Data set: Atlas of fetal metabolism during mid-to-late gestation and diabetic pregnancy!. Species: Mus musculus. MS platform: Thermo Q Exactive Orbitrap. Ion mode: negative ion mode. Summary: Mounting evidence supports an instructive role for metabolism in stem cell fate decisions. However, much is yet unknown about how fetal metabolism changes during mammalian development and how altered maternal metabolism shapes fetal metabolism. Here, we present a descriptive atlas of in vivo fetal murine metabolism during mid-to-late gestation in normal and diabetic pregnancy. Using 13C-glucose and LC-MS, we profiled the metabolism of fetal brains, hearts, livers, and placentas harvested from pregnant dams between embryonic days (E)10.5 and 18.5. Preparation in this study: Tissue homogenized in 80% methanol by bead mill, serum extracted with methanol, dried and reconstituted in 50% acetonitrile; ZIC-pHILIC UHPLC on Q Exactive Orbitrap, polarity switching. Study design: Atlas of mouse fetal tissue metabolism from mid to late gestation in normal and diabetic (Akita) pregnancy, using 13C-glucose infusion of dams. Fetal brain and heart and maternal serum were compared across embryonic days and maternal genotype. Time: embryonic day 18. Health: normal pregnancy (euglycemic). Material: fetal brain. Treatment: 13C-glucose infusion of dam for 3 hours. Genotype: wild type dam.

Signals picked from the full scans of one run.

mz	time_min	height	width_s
341.189	12.95	6.2e4	20
154.060	12.95	4.6e4	39
373.063	12.95	1.1e4	23
347.213	13.01	1.6e5	20
384.189	13.01	9.0e4	29
521.323	13.01	4.7e4	17
543.307	13.01	2.2e4	13
407.046	13.01	1.8e4	26
558.299	13.01	1.6e4	17
258.080	13.01	1.6e4	13
317.022	13.01	1.5e4	26
580.282	13.01	1.4e4	16
385.170	13.01	1.3e4	13
385.159	13.01	1.3e4	13
155.945	13.01	1.1e4	198
235.077	13.06	1.3e5	33
293.061	13.06	1.0e5	29
271.079	13.06	9.4e4	26
213.082	13.06	9.0e4	29
301.048	13.06	7.5e4	33
178.058	13.06	7.4e4	29
391.177	13.06	7.2e4	20
174.100	13.06	7.1e4	29
229.060	13.06	6.9e4	29
257.085	13.06	6.5e4	29
253.075	13.06	6.1e4	33
362.145	13.06	4.1e4	33
211.058	13.06	3.7e4	26
156.076	13.06	3.3e4	29
319.046	13.06	3.0e4	33
173.094	13.06	2.9e4	20
445.189	13.06	2.9e4	17
467.172	13.06	2.7e4	20
391.164	13.06	2.6e4	20
475.159	13.06	2.2e4	23
485.022	13.06	1.8e4	23
251.051	13.06	1.7e4	26
565.289	13.06	1.5e4	17
489.154	13.06	1.5e4	17
173.117	13.06	1.3e4	65
182.982	13.06	1.2e4	20
347.067	13.06	1.2e4	13
197.956	13.06	1.2e4	180
215.080	13.06	1.2e4	23
145.060	13.06	1.1e4	190
173.086	13.06	1.1e4	16
182.953	13.11	8.7e4	57
279.067	13.11	8.7e4	33
315.043	13.11	4.2e4	33
295.031	13.11	4.0e4	30
173.076	13.11	2.8e4	29
251.092	13.11	2.7e4	23
343.061	13.11	2.6e4	46
173.125	13.11	2.3e4	23
295.040	13.11	1.9e4	33
222.082	13.11	1.4e4	23
315.030	13.11	1.2e4	23
262.075	13.11	1.1e4	16
173.955	13.17	7.5e4	201
335.024	13.17	2.3e4	30
182.941	13.17	2.2e4	40
341.040	13.17	1.6e4	30
337.025	13.17	1.4e4	30
273.059	13.17	1.1e4	16
182.973	13.22	3.7e4	353
317.871	13.22	2.4e4	23
154.945	13.28	1.0e5	187
174.953	13.28	5.0e4	198
184.987	13.28	3.5e4	162
233.922	13.28	1.2e4	138
94.991	13.33	1.6e5	46
182.954	13.33	1.0e5	138
232.923	13.33	7.2e4	141
184.951	13.33	3.0e4	88
192.917	13.33	2.0e4	249
153.065	13.33	1.5e4	37
182.896	13.39	4.5e4	20
182.930	13.39	4.2e4	87
124.005	13.39	4.1e4	155
136.960	13.39	2.7e4	221
258.919	13.39	2.5e4	242
118.949	13.44	4.9e4	276
276.930	13.44	2.1e4	141
216.926	13.44	1.2e4	131
449.101	13.50	1.4e5	20
183.027	13.50	5.3e4	13
184.930	13.50	3.5e4	89
224.047	13.50	3.4e4	20
308.055	13.50	3.2e4	218
471.083	13.50	2.5e4	20
298.911	13.50	2.5e4	266
286.011	13.50	2.2e4	222
328.056	13.50	1.1e4	176
209.100	13.56	5.1e4	28
182.996	13.56	3.2e4	45
249.093	13.56	1.6e4	24
307.078	13.56	1.5e4	81
293.082	13.56	1.4e4	17
94.991	13.62	2.0e5	17
220.934	13.62	2.4e4	290
